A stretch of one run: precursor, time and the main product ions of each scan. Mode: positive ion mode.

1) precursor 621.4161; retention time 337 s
DOMINANT [above 30% of base peak]: 621.4150. INTERMEDIATE [10-30%]: 120.0787 149.0125 169.1302 265.9003 268.1971 303.0197 386.9134 390.8807 399.1580 431.6544 433.2750 434.0284 446.4788 581.0834 583.1362 616.1130. MINOR [below 10%]: 380.1588.

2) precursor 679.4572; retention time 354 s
DOMINANT [above 30% of base peak]: 679.4587. MINOR [below 10%]: 151.0043 212.1958 241.0757 244.1318 336.0794 339.9939 437.0043 452.2488 479.0313 484.4504 497.9807 510.2368 529.0010 546.4671 570.9182 592.8221 621.5100.

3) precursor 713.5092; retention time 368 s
DOMINANT [above 30% of base peak]: 299.3049. INTERMEDIATE [10-30%]: 166.9841 223.7527 283.2789 300.3096 407.0779 437.1927. MINOR [below 10%]: 137.1286 138.9715 154.9035 258.1559 274.1130 282.2793 453.0232 453.2117 527.0916 576.0072 590.4769.

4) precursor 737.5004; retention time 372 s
DOMINANT [above 30% of base peak]: 737.4993. INTERMEDIATE [10-30%]: 151.0112 167.9792 213.0881 237.0547 251.1824 258.1456 314.1574 323.3047 324.3043 338.2761 424.0764 437.1889 437.2692 458.8373 467.0968 726.1475 735.6763.

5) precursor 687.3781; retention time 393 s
DOMINANT [above 30% of base peak]: 409.1888. INTERMEDIATE [10-30%]: 317.1403 335.1538 353.1623 410.1937 595.3209. MINOR [below 10%]: 204.0853 209.8161 283.1715 323.3984 327.1594 354.1623 363.1564 407.3343 410.2643 412.9827 413.2632 616.6078.

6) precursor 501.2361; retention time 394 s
DOMINANT [above 30% of base peak]: 317.1422 335.1547 353.1637 409.1897 410.1873. INTERMEDIATE [10-30%]: 148.8597 163.1198 202.1050 225.0731 318.0370 318.1424 335.0909 336.1558 339.1473 353.1137 353.7436 354.1627 356.2455.

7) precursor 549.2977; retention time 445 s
DOMINANT [above 30% of base peak]: 379.1682 380.1674. INTERMEDIATE [10-30%]: 104.9950 107.0843 130.9992 135.0089 148.1110 184.1741 229.1578 233.1090 235.1214 275.1350 319.2264 393.1129 411.2027 427.2018 455.1429 472.2713.

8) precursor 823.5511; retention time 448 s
DOMINANT [above 30% of base peak]: 527.3166. INTERMEDIATE [10-30%]: 161.1202 166.1039 369.1396 406.0151 428.2051 527.3970 528.3231 529.3229 611.0421 777.3871. MINOR [below 10%]: 85.0305 123.1171 357.1803 381.4435 462.0755 529.2198 615.1275.

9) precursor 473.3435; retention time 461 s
DOMINANT [above 30% of base peak]: 473.3435. INTERMEDIATE [10-30%]: 139.0792 165.0120 167.0790 193.0580 215.1075 218.0182 230.2581 249.0454 271.1296 278.1101 284.0157 304.0668 308.9742 316.1861 350.0152 354.0284 372.0374.

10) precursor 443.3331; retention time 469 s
DOMINANT [above 30% of base peak]: 443.3322. INTERMEDIATE [10-30%]: 374.3606. MINOR [below 10%]: 88.0765 107.0886 134.9999 147.1210 162.0529 164.9276 167.0740 233.1053 244.0355 277.1758 292.8642 315.9173 353.0414 362.0552 391.3813 439.2763.

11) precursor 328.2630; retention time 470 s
DOMINANT [above 30% of base peak]: 328.2625. INTERMEDIATE [10-30%]: 159.0685 172.0768. MINOR [below 10%]: 93.0719 96.9694 105.0698 109.1079 115.9351 160.0730 161.9339 173.0845 184.0756 185.0820 186.0878 186.2218 225.1793 326.2481 326.3758.

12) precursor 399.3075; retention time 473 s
DOMINANT [above 30% of base peak]: 399.3101. INTERMEDIATE [10-30%]: 118.9730 177.1743 337.2327 344.2229 358.1589. MINOR [below 10%]: 140.0683 166.0865 168.9786 170.9560 197.1287 283.2660 287.9492 299.1407 301.1588 307.0417 312.1379 380.3662.

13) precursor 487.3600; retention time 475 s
DOMINANT [above 30% of base peak]: 487.3597. INTERMEDIATE [10-30%]: 128.9599 131.0839 137.8888 164.9202 167.0357 175.0374 199.0817 224.9768 251.0354 251.0606 251.1362 264.1184 267.1933 282.1228 322.8918 371.1525 393.2246.

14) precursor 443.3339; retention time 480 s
DOMINANT [above 30% of base peak]: 443.3356. INTERMEDIATE [10-30%]: 97.0672 98.9803 116.0764 119.0508 144.0174 158.1066 174.0050 191.1126 210.0467 252.2427 296.9812 324.3109 328.2176 335.2780 374.1181 441.3200. MINOR [below 10%]: 399.2425.

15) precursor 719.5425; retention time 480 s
DOMINANT [above 30% of base peak]: 577.5171 578.5203. INTERMEDIATE [10-30%]: 99.1089 158.9225 163.1529 165.0884 265.2541 339.2903 355.2746 372.8503 474.6814 495.2206 575.5023 576.5018 579.5251 583.2242 717.3157 719.5429.

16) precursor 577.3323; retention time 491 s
DOMINANT [above 30% of base peak]: 379.1704. INTERMEDIATE [10-30%]: 72.0875 149.0185 157.0485 164.8893 190.9533 243.1295 255.0986 271.9810 318.3457 380.1725 384.1938 390.2336 407.1958 432.2961 481.3007 563.3577 577.3345.

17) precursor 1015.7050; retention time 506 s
DOMINANT [above 30% of base peak]: 685.4324 686.4365. INTERMEDIATE [10-30%]: 687.4396. MINOR [below 10%]: 117.0828 231.0665 293.1323 344.7528 353.2655 354.3603 355.2664 359.9844 398.1978 488.1184 489.2171 611.1054 668.0523 685.3499 685.5894.

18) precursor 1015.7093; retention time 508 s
DOMINANT [above 30% of base peak]: 685.4323 686.4353. INTERMEDIATE [10-30%]: 687.4377 688.4425. MINOR [below 10%]: 118.0312 140.0582 162.9114 266.8543 272.2624 320.7863 350.2706 398.2571 593.3481 652.9449 686.5025 691.0758 741.2294 1000.3807.

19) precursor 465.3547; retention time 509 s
DOMINANT [above 30% of base peak]: 465.3548. INTERMEDIATE [10-30%]: 109.0976 138.9084 155.0843 167.0022 184.9498 186.9476 198.0871 239.1722 280.0663 311.2941 353.2271 368.3504. MINOR [below 10%]: 227.1886 282.1227 309.1735 328.3189 463.1799.

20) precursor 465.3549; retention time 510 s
DOMINANT [above 30% of base peak]: 465.3561. INTERMEDIATE [10-30%]: 140.0329 184.9822 198.9610 313.8540. MINOR [below 10%]: 102.0876 136.9402 184.8930 184.9525 186.0219 202.9683 273.0118 281.1719 311.2959 335.0857 343.3307 355.0746 368.3534.

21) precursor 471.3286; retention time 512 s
DOMINANT [above 30% of base peak]: 251.0455 307.1073 471.3248. INTERMEDIATE [10-30%]: 140.0693 140.9585 149.1362 165.0887 182.1227 191.0354 193.1266 213.1492 225.1491 363.1726 368.3587 375.3452 419.2423 465.3500 469.3092.

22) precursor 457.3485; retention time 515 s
DOMINANT [above 30% of base peak]: 457.3498. MINOR [below 10%]: 95.0854 109.0993 135.0319 151.1114 153.0456 170.0052 200.8631 214.1805 216.1225 243.0669 277.2048 329.9622 352.3609 360.1427 399.3329 424.8831 442.3093.

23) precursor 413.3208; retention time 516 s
DOMINANT [above 30% of base peak]: 413.3196. MINOR [below 10%]: 102.0511 123.0793 140.0674 153.0848 157.0903 217.1024 244.9048 251.0529 274.8002 301.1364 327.0754 329.1931 331.2088 357.1530 367.4029 396.4021 410.4725.

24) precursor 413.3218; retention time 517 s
DOMINANT [above 30% of base peak]: 413.3225. INTERMEDIATE [10-30%]: 222.0454. MINOR [below 10%]: 95.0854 119.0853 171.0642 190.0720 216.0553 259.0662 261.2176 300.1785 313.2050 329.2728 352.3720 357.1497 371.1466 375.3255 410.4810 411.4684.

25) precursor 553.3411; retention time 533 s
DOMINANT [above 30% of base peak]: 550.3718 550.6275 553.3466. INTERMEDIATE [10-30%]: 137.1353 175.0999 239.1499 244.0971 272.1992 299.2954 320.2170 414.3124 434.2939 437.1821 495.3657 506.9630 537.4280 550.4464 551.6313.

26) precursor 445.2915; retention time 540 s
DOMINANT [above 30% of base peak]: 445.2930. INTERMEDIATE [10-30%]: 84.0818 86.0989 136.9284 171.0128 190.0862 293.1601 331.2103 333.1677 334.1631 343.1571 389.1858 389.2286 390.2263 396.7915 399.2284. MINOR [below 10%]: 185.1334 220.9723.

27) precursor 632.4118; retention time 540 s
DOMINANT [above 30% of base peak]: 460.2655 632.4122. INTERMEDIATE [10-30%]: 301.2088 302.2146 411.1429 572.3876 575.3598 629.4049 630.4117. MINOR [below 10%]: 90.9806 95.0914 113.0613 226.9486 272.1450 308.1427 403.2045 520.2852 520.3530.

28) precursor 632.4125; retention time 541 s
DOMINANT [above 30% of base peak]: 632.4138. INTERMEDIATE [10-30%]: 106.9694 229.2095 242.1574 263.1692 405.0032 460.2654 520.2960 572.3907 573.3946 629.4177 630.4040. MINOR [below 10%]: 193.9180 250.0975 334.1691 347.0758 405.1633 414.2451.

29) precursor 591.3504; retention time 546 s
DOMINANT [above 30% of base peak]: 531.3188 591.3506. INTERMEDIATE [10-30%]: 130.1588 154.0830 157.0783 195.1459 199.1765 235.1305 242.2776 261.1346 263.1277 291.2434 292.1227 419.2052 420.2091 431.2507 480.2847 528.3423.

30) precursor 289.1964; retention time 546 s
DOMINANT [above 30% of base peak]: 147.0675 175.0629. INTERMEDIATE [10-30%]: 133.0551 146.0584 176.0684 176.1776 186.0544 186.9391 187.0543 188.0695 189.0823 200.1147 203.0897 271.1226 287.1790 289.1966. MINOR [below 10%]: 93.0649 170.0574.

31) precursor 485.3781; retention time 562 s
DOMINANT [above 30% of base peak]: 485.3780. INTERMEDIATE [10-30%]: 101.0597 125.0702 139.9572 193.1321 206.0379 227.0891 235.1702 242.8440 255.2316 280.0854 367.3581 381.3075 483.2951. MINOR [below 10%]: 176.0641 182.1188 256.2711 259.0889.

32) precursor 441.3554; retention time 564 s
DOMINANT [above 30% of base peak]: 441.3547. INTERMEDIATE [10-30%]: 91.0565 97.1044 135.0391 165.1267 175.0160 183.0592 184.8912 284.8165 357.1581 371.1594 424.4457. MINOR [below 10%]: 120.0788 157.1033 189.0734 239.0857 416.3631 420.0911.

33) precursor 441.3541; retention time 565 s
DOMINANT [above 30% of base peak]: 441.3528. INTERMEDIATE [10-30%]: 166.0965 191.0688 230.1524 265.1853 352.6755 438.2062 438.5059. MINOR [below 10%]: 141.1311 184.1044 200.8721 208.0349 273.8498 283.1518 372.1638 388.3511 399.2314 439.8474.

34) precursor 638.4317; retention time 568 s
DOMINANT [above 30% of base peak]: 87.0434 145.0895 175.1360 200.1179 200.1488 203.1311 270.1485 287.6927 349.2681 380.2418 601.3755 635.3464 635.3790 635.4130 636.4011. INTERMEDIATE [10-30%]: 213.1091 227.0837 314.2274.

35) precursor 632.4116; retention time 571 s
DOMINANT [above 30% of base peak]: 632.4092. INTERMEDIATE [10-30%]: 87.0519 175.1314 184.8842 280.1646 460.2509 572.3918 576.3635 630.3993. MINOR [below 10%]: 158.9873 165.0983 293.1672 308.1528 344.1771 497.2565 518.3185 545.3510 574.3942.

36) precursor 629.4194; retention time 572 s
DOMINANT [above 30% of base peak]: 87.0449 159.1327 190.9006 203.1035 219.0990 296.7990 297.0819 299.0639 308.1446 331.2294 355.0713 356.0710 357.0715 364.2059 371.1012 494.3395 572.3901 626.3946.

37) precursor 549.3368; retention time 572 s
DOMINANT [above 30% of base peak]: 169.0529 183.0659 185.0807 227.0898 343.1309 377.1825 378.1885 379.2067 434.2508 437.2157 489.3148 546.3790 547.3762 549.3394. INTERMEDIATE [10-30%]: 104.9718 167.0659 189.0173 252.1035.

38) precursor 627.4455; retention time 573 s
DOMINANT [above 30% of base peak]: 355.0679 371.1024. INTERMEDIATE [10-30%]: 87.0459 99.1127 219.1022 223.0604 225.0984 275.1602 297.0809 356.0669 359.0305 372.0965 429.0873 445.1218 463.3052 568.4183 625.4371 627.4370.

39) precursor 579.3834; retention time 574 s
DOMINANT [above 30% of base peak]: 537.3083 538.3176 577.3806 579.3840. INTERMEDIATE [10-30%]: 87.0465 98.9190 109.1037 133.0861 178.1145 238.1028 307.1908 429.2511 447.8421 456.8008 515.4317 539.3098 565.8469 569.2425.

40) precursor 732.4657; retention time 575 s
DOMINANT [above 30% of base peak]: 732.4630. INTERMEDIATE [10-30%]: 163.1070 184.0703 261.1652 306.1703 324.1743 486.3765 583.6313 591.6033 592.5334 612.4086 672.4416 686.4288 687.4409 728.5027 728.9949 729.5266 730.4398.

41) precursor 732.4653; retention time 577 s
DOMINANT [above 30% of base peak]: 732.4651. INTERMEDIATE [10-30%]: 132.1190 176.0670 183.2072 184.0731 260.1636 568.0480 591.5238 672.4460 673.4438 687.4473 689.4585 729.0050 730.4374. MINOR [below 10%]: 117.0930 233.1750 265.1884 350.1822.

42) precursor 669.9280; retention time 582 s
DOMINANT [above 30% of base peak]: 200.1212 203.1275 229.1446 667.4243 669.9291. INTERMEDIATE [10-30%]: 87.0433 108.0884 132.1040 137.1096 186.1324 201.1281 227.1291 311.2978 397.2152 515.3224 666.4241 667.3928 667.5126.

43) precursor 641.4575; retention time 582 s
DOMINANT [above 30% of base peak]: 278.1339 280.1532 298.1630 477.3193 478.3238 586.4085. INTERMEDIATE [10-30%]: 123.8350 133.1009 216.1302 232.1322 234.1480 235.1344 253.1457 260.1273 262.1423 296.1446 469.3083 472.2653.

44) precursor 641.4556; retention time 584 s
DOMINANT [above 30% of base peak]: 216.1367 234.1461 262.1437 280.1530 298.1634 335.1964 477.3167 478.3207 639.4143 641.4539. INTERMEDIATE [10-30%]: 235.1553 244.1393 278.1365 279.1416 299.1690 412.2842 479.3244 526.3978.

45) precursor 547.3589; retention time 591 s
DOMINANT [above 30% of base peak]: 157.0830 301.1403 413.2629. INTERMEDIATE [10-30%]: 76.1086 159.0905 171.1351 182.9221 189.0111 355.0724 373.1807 373.8146 414.2671 415.2744 529.4721 545.3536 545.3981 545.4100. MINOR [below 10%]: 111.9544.

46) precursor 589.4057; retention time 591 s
DOMINANT [above 30% of base peak]: 199.1302. INTERMEDIATE [10-30%]: 200.1312 413.2680 414.2721. MINOR [below 10%]: 197.0684 198.8570 200.2499 203.0842 216.1845 258.1526 289.2117 325.3177 347.3348 385.2194 415.2728 490.4149 570.3816 589.4127.

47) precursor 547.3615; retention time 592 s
DOMINANT [above 30% of base peak]: 157.0851 413.2676 414.2680. INTERMEDIATE [10-30%]: 158.1918 189.1448 199.2050 222.1145 237.1079 281.2886 301.1411 475.4144 545.3523. MINOR [below 10%]: 158.1143 260.8236 263.1693 272.0011 293.1674 403.2410.

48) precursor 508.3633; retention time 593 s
DOMINANT [above 30% of base peak]: 149.0232. INTERMEDIATE [10-30%]: 106.0401 150.0289 270.1453. MINOR [below 10%]: 106.9591 107.9607 118.0862 122.0873 167.0416 227.9834 263.1274 283.2625 289.7870 371.1562 404.9714 478.3098 505.0820 506.4034.

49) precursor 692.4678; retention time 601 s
DOMINANT [above 30% of base peak]: 689.5178 690.5174 692.4684. INTERMEDIATE [10-30%]: 86.9735 87.0474 164.0732 182.0812 203.1253 228.0848 267.1194 551.5043 611.4680 629.4139 632.4490 633.4532 689.4507 690.2093. MINOR [below 10%]: 285.1887.

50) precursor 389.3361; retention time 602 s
DOMINANT [above 30% of base peak]: 149.0237. INTERMEDIATE [10-30%]: 107.0451 121.0282 150.0228 190.9006 231.2327 237.1159 276.1071 276.1599 277.1122 278.9917 312.3262 327.0043 327.3423 341.1963 342.1962 361.3056 387.1957.

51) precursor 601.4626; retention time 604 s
DOMINANT [above 30% of base peak]: 601.4620. MINOR [below 10%]: 86.0988 89.0604 133.0848 151.0113 169.1976 189.0841 190.1243 200.9562 235.1308 266.0433 267.9890 316.2277 371.1550 421.2579 539.1990 598.9084 599.5033.

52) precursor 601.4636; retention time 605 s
DOMINANT [above 30% of base peak]: 601.4636. MINOR [below 10%]: 89.0587 148.9252 157.1232 176.0616 216.1317 233.0868 258.1364 260.1718 274.0074 276.1637 289.2148 296.1731 347.0011 429.3785 491.2645 555.2521 598.4106.

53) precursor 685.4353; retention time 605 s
DOMINANT [above 30% of base peak]: 685.4361. INTERMEDIATE [10-30%]: 102.1238 133.0906 177.1127 203.0727 313.1986 335.2706 389.2551 503.3133 577.4518 680.4573 682.2215 683.4427. MINOR [below 10%]: 215.1683 279.1549 477.3398 496.3313 535.7983.

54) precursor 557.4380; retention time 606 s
DOMINANT [above 30% of base peak]: 557.4375. MINOR [below 10%]: 97.0986 109.0995 157.1231 175.0345 259.1245 260.1609 270.2812 305.2393 342.7743 441.3618 443.2934 479.7624 503.4653 515.2603 554.9012 555.3663 555.4539.

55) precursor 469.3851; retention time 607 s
DOMINANT [above 30% of base peak]: 469.3836. MINOR [below 10%]: 74.9527 123.1217 143.0814 196.9469 209.0395 215.0314 242.2778 253.7130 261.1283 350.7143 356.0807 359.8268 406.3762 406.4163 430.3969 448.2713 467.2010.

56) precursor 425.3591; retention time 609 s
DOMINANT [above 30% of base peak]: 425.3587. MINOR [below 10%]: 89.0576 91.0544 94.0666 135.0827 178.0584 269.0052 278.7892 300.7092 319.8827 324.3215 324.9442 331.3359 349.3189 383.0988 389.1732 397.0402 412.3618.

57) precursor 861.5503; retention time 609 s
DOMINANT [above 30% of base peak]: 415.1736 416.1762 471.2360 527.2972 528.3018. INTERMEDIATE [10-30%]: 472.2399 563.2247 581.2354 582.2398 583.3690 619.2859 620.2962 637.2979 638.2938 675.3528 731.4206 787.4849 861.5492.

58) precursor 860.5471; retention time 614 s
DOMINANT [above 30% of base peak]: 860.5455. INTERMEDIATE [10-30%]: 87.0439 175.1287 800.5197 856.5673. MINOR [below 10%]: 117.0871 215.1620 333.2020 333.2274 348.0010 360.1955 426.2826 469.1870 489.0937 527.2977 688.4626 693.4371 757.0188.

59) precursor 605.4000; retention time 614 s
DOMINANT [above 30% of base peak]: 605.4011. INTERMEDIATE [10-30%]: 129.0903 175.1418 207.1492 215.1445 276.1566 304.1564 320.8895 322.1646 323.1795 431.2578 493.2787 495.0070 543.3332 546.4097 585.1013 602.6183 603.3999.

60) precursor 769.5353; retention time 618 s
DOMINANT [above 30% of base peak]: 97.0712 334.1650 337.1335 351.1688 422.2583 606.4025 769.5280. INTERMEDIATE [10-30%]: 168.1085 233.1781 268.2630 332.1425 343.1278 345.2041 352.1803 394.1904 395.2370 486.2870 543.3442.

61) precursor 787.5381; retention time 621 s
DOMINANT [above 30% of base peak]: 787.5443. INTERMEDIATE [10-30%]: 113.1265 192.0282 215.1327 232.8950 242.1130 265.1095 278.2547 305.2452 314.1836 417.4252 457.2625 571.4000 615.7524 703.9167 705.5421 727.5370 728.5147.

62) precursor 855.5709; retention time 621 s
DOMINANT [above 30% of base peak]: 855.5643. INTERMEDIATE [10-30%]: 105.0511 170.1243 189.0783 203.1259 222.1400 288.9470 360.1763 415.2191 421.2508 433.2350 443.3044 492.2638 510.3157 545.3549 691.5350 851.5404 853.5595.

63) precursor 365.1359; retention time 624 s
DOMINANT [above 30% of base peak]: 88.0765 128.9507 159.9693 174.0575 183.1816 199.1402 207.1154 223.0751 226.1049 235.0517 256.2556 284.2963 286.3048 305.1595 323.2414 324.3181.

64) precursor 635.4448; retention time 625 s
DOMINANT [above 30% of base peak]: 633.4315 635.4433. INTERMEDIATE [10-30%]: 134.0862 177.1098 184.9001 221.1396 280.0216 363.1727 404.2175 411.1937 468.1954 476.9779 521.3077 523.3164. MINOR [below 10%]: 154.0800 157.0255 162.0446 413.2724.

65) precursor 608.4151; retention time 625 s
DOMINANT [above 30% of base peak]: 495.2883 605.3997 608.4174. INTERMEDIATE [10-30%]: 115.0417 177.1150 180.0760 207.0717 221.0434 227.0945 239.0561 373.3635 403.0074 429.2701 465.7137 604.4361 606.3141 606.4034 606.4362.

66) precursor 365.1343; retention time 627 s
DOMINANT [above 30% of base peak]: 82.9479 131.1035 167.1477 183.1858 184.1655 184.8865 205.1252 237.0848 284.2853 324.3309 349.3292 349.3627 363.0678 363.2080 363.2610.

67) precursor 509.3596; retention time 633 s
DOMINANT [above 30% of base peak]: 509.3584. INTERMEDIATE [10-30%]: 88.8730 116.9927 132.1234 136.0365 169.1073 172.1246 184.8880 198.9690 274.2773 287.1765 343.1382 345.1225 369.1399 371.1648 392.3017 397.2326 507.3332.

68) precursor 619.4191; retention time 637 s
DOMINANT [above 30% of base peak]: 243.1756 294.9391 559.5114 617.4527 617.5643 619.4244. INTERMEDIATE [10-30%]: 193.0879 206.9807 270.0334 301.2164 332.9557 370.2213 422.8944 435.2889 489.1294 587.6534 616.5938 617.9086.

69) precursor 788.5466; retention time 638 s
DOMINANT [above 30% of base peak]: 705.5372 727.5108 785.5195 786.0119 786.5258 788.5405. INTERMEDIATE [10-30%]: 135.1131 175.0924 182.9007 311.1092 357.3575 369.8013 559.5331 560.5204 615.4028 617.5156 705.4728 787.0187.

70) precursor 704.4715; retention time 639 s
DOMINANT [above 30% of base peak]: 701.5060 702.5137 704.4719. INTERMEDIATE [10-30%]: 128.9171 157.1225 206.1386 215.1428 221.1381 260.1823 364.2419 371.1600 431.2769 684.5311 702.2554 702.4423. MINOR [below 10%]: 215.1676 243.0712 385.1774.

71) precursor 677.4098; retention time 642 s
DOMINANT [above 30% of base peak]: 677.4071. INTERMEDIATE [10-30%]: 198.9575 231.2569 269.8503 325.2524 335.1862 335.2055 387.1522 391.2702 449.2726 543.0740 547.3956 551.3654 554.8766 561.2963 583.3893 675.4092 675.4666.

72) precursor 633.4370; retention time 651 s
DOMINANT [above 30% of base peak]: 521.3074 633.4359. INTERMEDIATE [10-30%]: 89.0591 90.9792 184.8962 214.2023 264.8788 295.1149 324.1870 347.1065 386.0016 415.0922 467.2029 488.4202 489.3388 518.1183 522.3088 631.3959.

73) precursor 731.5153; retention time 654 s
DOMINANT [above 30% of base peak]: 115.0735 117.0917 143.1745 157.1206 175.1329 177.1320 203.1270 215.1660 235.1669 239.0864 306.2133 323.1099 450.3624 591.0966 646.8413 728.5010 729.5019 729.5807.

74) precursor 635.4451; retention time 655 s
DOMINANT [above 30% of base peak]: 633.4291 635.4443. INTERMEDIATE [10-30%]: 521.3032 522.3063 523.3209. MINOR [below 10%]: 135.1240 199.0804 311.2909 327.0503 351.2416 372.3460 411.2004 447.2303 465.2544 523.4057 524.3210 632.4358 633.3452.

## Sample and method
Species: Pseudomonas aeruginosa
Instrument: maXis
Preparation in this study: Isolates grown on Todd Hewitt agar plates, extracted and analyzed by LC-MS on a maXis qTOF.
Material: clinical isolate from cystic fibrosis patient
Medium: Todd Hewitt agar
Study: CF Strains Todd Hewitt Agar
